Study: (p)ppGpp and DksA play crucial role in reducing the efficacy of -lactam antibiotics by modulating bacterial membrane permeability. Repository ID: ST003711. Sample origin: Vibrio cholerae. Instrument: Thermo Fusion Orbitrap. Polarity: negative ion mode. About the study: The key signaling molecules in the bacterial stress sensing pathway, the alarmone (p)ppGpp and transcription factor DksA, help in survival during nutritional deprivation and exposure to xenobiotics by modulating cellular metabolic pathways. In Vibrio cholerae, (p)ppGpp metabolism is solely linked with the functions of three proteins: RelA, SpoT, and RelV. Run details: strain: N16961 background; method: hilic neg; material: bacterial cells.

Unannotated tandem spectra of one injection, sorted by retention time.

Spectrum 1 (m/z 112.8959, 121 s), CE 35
53.7176(25%)
64.3694(26%)
68.9952(100%)
103.9594(27%)

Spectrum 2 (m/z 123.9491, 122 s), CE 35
57.4960(70%)
60.2376(83%)
65.6747(80%)
65.7924(100%)
67.5951(77%)
72.8206(77%)
75.3035(96%)

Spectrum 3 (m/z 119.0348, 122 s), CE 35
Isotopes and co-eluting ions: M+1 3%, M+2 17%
59.0135(100%)

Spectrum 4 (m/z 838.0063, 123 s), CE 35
70.9457(100%)
72.9426(42%)
87.9722(74%)
89.9692(52%)
123.9487(47%)
125.9457(40%)
140.9756(73%)
142.9724(88%)
193.9785(50%)
195.9755(56%)
356.9828(49%)
409.9861(44%)
445.3210(42%)
462.9890(42%)

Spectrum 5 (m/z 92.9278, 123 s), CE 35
50.0153(58%)
50.3453(59%)
54.1425(63%)
60.5914(51%)
64.2664(53%)
73.5897(47%)
74.0175(54%)
75.3681(50%)
87.6613(56%)
89.4011(62%)
92.9274(100%)

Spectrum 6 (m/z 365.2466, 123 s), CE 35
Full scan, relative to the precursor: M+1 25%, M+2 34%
106.1217(77%)
115.0373(93%)
289.1862(89%)
295.7914(94%)
320.3832(100%)

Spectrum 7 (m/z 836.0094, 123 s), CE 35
70.9457(91%)
72.9426(75%)
87.9721(72%)
89.9693(51%)
140.9755(100%)
142.9724(67%)
193.9788(52%)
195.9753(63%)
354.9846(68%)
445.3211(62%)
460.9915(58%)
462.9893(99%)
479.9920(76%)
480.6563(49%)

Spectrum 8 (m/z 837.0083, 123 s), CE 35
70.9457(100%)
72.9426(49%)
87.9723(73%)
89.9692(60%)
123.9486(46%)
140.9753(78%)
142.9725(74%)
193.9789(49%)
195.9756(49%)
301.9823(40%)
409.9857(60%)
436.4878(37%)
462.9882(48%)
481.3227(42%)

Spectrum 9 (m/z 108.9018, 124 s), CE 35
54.4100(21%)
55.9251(23%)
62.6446(19%)
63.5576(18%)
65.5274(22%)
67.0562(16%)
71.1364(17%)
87.3161(17%)
108.9017(100%)

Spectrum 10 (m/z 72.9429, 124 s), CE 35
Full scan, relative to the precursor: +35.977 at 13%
55.5559(100%)
55.9191(89%)
62.9722(89%)

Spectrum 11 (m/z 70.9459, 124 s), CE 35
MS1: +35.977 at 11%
53.7381(92%)
66.8154(89%)
69.1721(100%)

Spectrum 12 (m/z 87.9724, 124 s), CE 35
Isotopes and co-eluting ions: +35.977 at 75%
51.3200(80%)
53.4367(100%)
60.9921(89%)
69.5057(78%)

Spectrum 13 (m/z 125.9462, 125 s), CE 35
60.9606(84%)
68.9952(100%)
74.0985(82%)
82.9406(83%)
124.1247(90%)

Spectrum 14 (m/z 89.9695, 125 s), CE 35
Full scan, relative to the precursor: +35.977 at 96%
50.9567(85%)
52.9393(91%)
52.9877(92%)
56.9825(83%)
57.0671(85%)
59.9227(100%)
66.0915(86%)
72.0056(85%)
75.9129(79%)
75.9336(96%)
77.0653(82%)
83.9713(79%)
84.1107(85%)
86.9566(95%)

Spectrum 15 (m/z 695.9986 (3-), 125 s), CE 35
70.9455(72%)
87.9721(50%)
89.9692(56%)
125.9458(61%)
140.9752(100%)
142.9724(82%)
193.9781(49%)
195.9759(81%)
303.9798(61%)
330.4799(62%)
354.9849(45%)
357.9821(47%)
409.9857(55%)
1442.3583(43%)

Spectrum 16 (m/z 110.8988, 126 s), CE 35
68.8744(25%)
83.2720(31%)
87.8196(24%)
89.9581(27%)
90.7874(33%)
110.8986(100%)

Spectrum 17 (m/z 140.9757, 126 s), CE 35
59.0135(100%)
69.9296(4%)
70.9457(7%)
74.0749(3%)
93.0892(3%)

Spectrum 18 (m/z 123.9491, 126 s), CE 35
55.7568(72%)
59.3929(74%)
69.3607(100%)
69.6302(78%)
96.4749(72%)
97.2527(77%)
106.6753(88%)
109.7435(77%)
110.0947(71%)
110.8100(84%)
115.9475(82%)
120.6604(78%)

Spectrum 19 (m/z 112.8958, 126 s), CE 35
54.0351(13%)
68.9954(100%)
88.9084(16%)
96.9419(13%)

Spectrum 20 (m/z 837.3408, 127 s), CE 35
53.8964(85%)
70.9437(87%)
103.9571(77%)
108.8598(73%)
142.9723(95%)
279.9810(83%)
321.9842(84%)
617.2009(100%)
669.6879(100%)

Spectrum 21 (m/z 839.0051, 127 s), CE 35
56.9797(74%)
149.9895(91%)
177.0743(81%)
206.0385(80%)
229.9365(85%)
247.1455(87%)
377.3130(100%)
543.8262(89%)
631.5856(96%)

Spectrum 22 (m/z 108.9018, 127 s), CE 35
71.0618(14%)
88.9002(13%)
89.0741(13%)
108.9015(100%)

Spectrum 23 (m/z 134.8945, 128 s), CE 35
59.0133(3%)
99.9254(42%)
134.8942(100%)

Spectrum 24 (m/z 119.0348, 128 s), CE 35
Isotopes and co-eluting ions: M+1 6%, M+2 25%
59.0135(100%)

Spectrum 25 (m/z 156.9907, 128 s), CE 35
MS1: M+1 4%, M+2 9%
59.0135(100%)

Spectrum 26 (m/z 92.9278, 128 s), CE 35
50.1983(34%)
55.7422(34%)
55.8797(44%)
59.2974(36%)
65.4053(37%)
69.4115(36%)
71.8973(36%)
75.4705(36%)
92.9275(100%)

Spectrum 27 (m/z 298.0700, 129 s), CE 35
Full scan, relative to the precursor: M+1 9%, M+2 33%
92.9275(100%)
100.0399(82%)
152.8524(37%)
159.1600(35%)
207.2226(41%)
228.8335(43%)

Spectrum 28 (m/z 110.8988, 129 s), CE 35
74.0788(63%)
78.0549(57%)
83.8703(58%)
110.8985(100%)

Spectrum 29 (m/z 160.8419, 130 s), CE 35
55.9284(9%)
59.0134(19%)
63.0690(10%)
71.0134(19%)
87.0083(25%)
88.9330(8%)
99.0083(20%)
116.0976(10%)
116.9281(15%)
160.8417(100%)

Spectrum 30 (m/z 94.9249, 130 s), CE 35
50.0590(69%)
61.0644(63%)
94.9246(100%)

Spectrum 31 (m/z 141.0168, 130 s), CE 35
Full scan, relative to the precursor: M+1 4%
59.0135(100%)

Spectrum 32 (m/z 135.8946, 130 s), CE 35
50.0073(10%)
61.9881(91%)
62.9599(8%)
71.8947(8%)
76.9321(9%)
99.9254(51%)
100.9256(42%)
135.8943(100%)

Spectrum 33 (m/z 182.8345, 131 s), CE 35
61.8875(8%)
91.8985(7%)
101.0240(9%)
108.9016(100%)
144.8191(8%)
149.9754(8%)
149.9826(7%)
149.9899(9%)
150.0048(14%)
150.0121(9%)
153.0746(7%)

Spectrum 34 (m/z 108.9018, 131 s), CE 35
55.2935(47%)
55.7986(50%)
64.7634(46%)
73.8574(40%)
75.1117(43%)
76.0407(57%)
98.9870(48%)
108.9016(100%)

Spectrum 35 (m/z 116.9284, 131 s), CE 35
59.0134(11%)
73.0290(10%)
99.9254(100%)
116.9282(66%)

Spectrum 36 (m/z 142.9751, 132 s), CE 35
59.0135(100%)

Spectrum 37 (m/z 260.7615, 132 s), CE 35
98.9585(9%)
108.9015(41%)
110.8987(100%)
112.8958(20%)
119.9754(8%)
149.9800(10%)
149.9873(11%)
150.0098(10%)
159.8688(8%)

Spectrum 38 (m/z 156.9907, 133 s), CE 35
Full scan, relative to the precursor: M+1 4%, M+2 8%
59.0135(100%)

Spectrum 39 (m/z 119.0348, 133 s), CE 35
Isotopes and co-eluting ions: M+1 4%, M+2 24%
59.0135(100%)

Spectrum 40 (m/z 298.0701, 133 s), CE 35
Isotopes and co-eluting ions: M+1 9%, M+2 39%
92.9276(100%)
183.0116(94%)
208.0018(99%)
243.8818(87%)
273.0624(73%)
285.8627(77%)

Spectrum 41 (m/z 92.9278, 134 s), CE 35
59.0721(51%)
62.0730(55%)
65.0141(100%)
92.9274(53%)

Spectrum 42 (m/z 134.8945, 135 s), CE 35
59.0134(3%)
91.9739(2%)
97.9773(2%)
99.9254(38%)
134.8942(100%)

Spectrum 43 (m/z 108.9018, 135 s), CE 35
64.2770(94%)
67.8779(96%)
77.1592(100%)
100.0365(92%)

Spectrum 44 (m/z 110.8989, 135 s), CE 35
55.1294(24%)
55.3399(19%)
59.2744(23%)
61.7380(20%)
73.5443(28%)
80.6614(21%)
80.9647(100%)
97.1123(22%)

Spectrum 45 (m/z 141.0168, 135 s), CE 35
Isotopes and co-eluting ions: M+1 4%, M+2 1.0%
59.0135(100%)

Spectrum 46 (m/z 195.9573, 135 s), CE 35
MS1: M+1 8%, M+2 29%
61.9879(3%)
78.0345(21%)
122.0243(100%)
160.8417(53%)

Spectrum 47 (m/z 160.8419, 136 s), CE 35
59.0135(28%)
87.0083(30%)
114.8582(11%)
116.9281(18%)
133.1453(11%)
160.8418(100%)

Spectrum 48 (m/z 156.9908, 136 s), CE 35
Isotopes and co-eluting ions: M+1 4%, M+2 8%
59.0135(100%)

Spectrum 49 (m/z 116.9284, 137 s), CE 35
59.0133(12%)
73.0290(11%)
75.0084(4%)
99.9255(100%)
116.9281(75%)

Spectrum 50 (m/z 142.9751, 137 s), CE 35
59.0135(100%)

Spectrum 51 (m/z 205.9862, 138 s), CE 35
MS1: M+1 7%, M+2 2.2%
78.0344(19%)
98.0925(5%)
122.0243(100%)
143.9194(5%)
204.0013(5%)

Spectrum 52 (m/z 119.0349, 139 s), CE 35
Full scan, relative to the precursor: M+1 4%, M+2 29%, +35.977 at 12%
59.0135(100%)

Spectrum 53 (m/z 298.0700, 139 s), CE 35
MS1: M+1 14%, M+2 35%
70.0166(69%)
91.8838(68%)
92.9276(100%)
131.8871(62%)
205.0799(63%)
228.0837(62%)
243.8802(76%)
255.2316(66%)

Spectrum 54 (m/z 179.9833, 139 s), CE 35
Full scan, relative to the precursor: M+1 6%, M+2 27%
59.0135(100%)
122.0242(48%)
131.9054(19%)
152.9386(16%)
161.1154(17%)
165.0220(15%)

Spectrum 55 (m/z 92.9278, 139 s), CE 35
56.8748(42%)
58.8551(42%)
59.0134(53%)
63.1515(51%)
65.0141(100%)

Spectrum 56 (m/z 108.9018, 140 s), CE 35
50.0175(66%)
55.3150(71%)
56.4814(73%)
59.3877(79%)
68.8044(84%)
71.1600(69%)
71.2195(86%)
75.3721(69%)
108.9014(100%)

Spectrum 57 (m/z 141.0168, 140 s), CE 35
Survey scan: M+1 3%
59.0135(100%)

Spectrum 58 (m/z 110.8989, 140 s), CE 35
53.0495(18%)
56.0060(23%)
61.0134(16%)
69.9601(16%)
79.0614(18%)
80.9648(100%)

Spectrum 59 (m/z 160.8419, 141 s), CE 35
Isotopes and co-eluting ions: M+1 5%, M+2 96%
59.0134(19%)
60.0168(14%)
87.0084(20%)
90.9531(15%)
116.9279(31%)
160.8416(100%)

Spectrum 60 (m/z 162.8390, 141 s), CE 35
61.9879(52%)
63.8888(20%)
63.9178(19%)
66.9650(18%)
74.9959(21%)
104.1420(20%)
119.8508(20%)
135.0051(18%)
162.8389(100%)

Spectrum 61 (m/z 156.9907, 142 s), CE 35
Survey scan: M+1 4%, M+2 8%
59.0135(100%)

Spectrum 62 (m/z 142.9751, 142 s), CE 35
59.0135(100%)

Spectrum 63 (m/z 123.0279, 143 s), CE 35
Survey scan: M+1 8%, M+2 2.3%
78.0343(100%)
110.9903(69%)
119.0561(70%)

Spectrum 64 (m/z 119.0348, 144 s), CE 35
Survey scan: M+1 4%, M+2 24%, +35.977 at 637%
59.0135(100%)

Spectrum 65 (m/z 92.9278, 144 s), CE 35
59.0135(97%)
64.7103(52%)
65.0141(100%)

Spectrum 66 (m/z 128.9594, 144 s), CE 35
53.3092(95%)
54.7774(98%)
56.8813(85%)
58.1113(92%)
60.6640(99%)
82.7860(96%)
99.3107(85%)
100.7822(90%)
109.8330(100%)

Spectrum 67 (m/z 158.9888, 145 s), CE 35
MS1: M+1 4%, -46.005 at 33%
59.0135(100%)
60.0168(4%)
61.0175(5%)
116.9279(4%)

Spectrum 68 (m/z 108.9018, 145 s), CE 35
55.7969(95%)
57.2918(100%)
79.2868(90%)
81.0717(100%)
96.7568(96%)

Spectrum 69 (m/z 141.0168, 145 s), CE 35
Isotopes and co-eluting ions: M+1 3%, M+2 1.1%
59.0135(100%)

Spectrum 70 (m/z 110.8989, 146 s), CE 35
111.0197(100%)

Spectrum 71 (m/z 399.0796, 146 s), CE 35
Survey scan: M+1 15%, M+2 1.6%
111.0196(100%)
155.0094(50%)

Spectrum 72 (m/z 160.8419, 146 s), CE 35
59.0135(27%)
60.0169(25%)
69.9086(19%)
92.0902(20%)
104.9609(19%)
116.9284(21%)
141.8625(24%)
142.9590(19%)
160.8416(100%)

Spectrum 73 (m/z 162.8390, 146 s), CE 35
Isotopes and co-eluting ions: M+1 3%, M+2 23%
57.0132(15%)
87.0570(15%)
89.0240(40%)
102.9756(18%)
127.1547(17%)
162.8388(100%)

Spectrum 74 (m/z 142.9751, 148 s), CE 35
59.0135(100%)

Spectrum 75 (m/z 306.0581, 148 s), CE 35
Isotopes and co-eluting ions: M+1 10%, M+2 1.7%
61.9880(100%)

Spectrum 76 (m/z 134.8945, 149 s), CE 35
65.0142(26%)
66.0094(10%)
92.0251(100%)
134.8942(5%)

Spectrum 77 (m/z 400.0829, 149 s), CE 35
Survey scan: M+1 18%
111.0196(100%)
112.0165(4%)
112.0230(24%)
135.0307(3%)
155.0095(46%)
156.0127(17%)
243.0618(5%)

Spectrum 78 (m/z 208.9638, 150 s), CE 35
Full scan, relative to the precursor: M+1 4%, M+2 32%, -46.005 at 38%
77.5614(3%)
77.8087(3%)
92.0251(50%)
135.0308(100%)

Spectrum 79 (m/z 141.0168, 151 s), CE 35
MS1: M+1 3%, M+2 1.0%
59.0135(100%)

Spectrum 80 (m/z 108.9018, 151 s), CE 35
51.2057(82%)
58.2749(78%)
78.0899(79%)
108.9018(100%)

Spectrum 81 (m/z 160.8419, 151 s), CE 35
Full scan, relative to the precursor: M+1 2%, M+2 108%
50.0636(18%)
51.6489(19%)
59.0134(24%)
63.4118(19%)
69.2798(18%)
75.3912(19%)
75.7138(16%)
78.3414(21%)
84.2131(18%)
84.6961(19%)
102.3127(17%)
111.4355(18%)
160.8416(100%)

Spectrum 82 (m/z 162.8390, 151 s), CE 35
78.0618(7%)
89.0241(100%)
121.0048(7%)
162.8388(42%)

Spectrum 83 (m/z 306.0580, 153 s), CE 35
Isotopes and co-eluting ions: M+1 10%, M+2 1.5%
61.9881(100%)

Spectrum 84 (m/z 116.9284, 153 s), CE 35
59.0134(27%)
73.0290(12%)
99.9255(100%)
116.9282(72%)

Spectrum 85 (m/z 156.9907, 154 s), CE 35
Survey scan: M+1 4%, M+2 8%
59.0135(100%)

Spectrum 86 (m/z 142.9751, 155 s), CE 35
59.0135(100%)

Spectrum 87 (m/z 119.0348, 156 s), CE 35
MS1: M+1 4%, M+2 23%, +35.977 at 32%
59.0135(100%)

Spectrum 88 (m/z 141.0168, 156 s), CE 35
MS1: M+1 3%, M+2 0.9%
59.0135(100%)

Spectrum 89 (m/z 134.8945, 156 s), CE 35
65.0142(27%)
66.0094(9%)
92.0251(100%)
134.8943(4%)

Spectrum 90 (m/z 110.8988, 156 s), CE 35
66.8894(87%)
73.0363(93%)
105.8492(100%)

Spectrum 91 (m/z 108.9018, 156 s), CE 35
55.0123(81%)
59.8426(87%)
63.3261(99%)
72.5327(85%)
89.1653(92%)
90.3242(97%)
94.7897(86%)
99.4293(100%)
100.8044(99%)
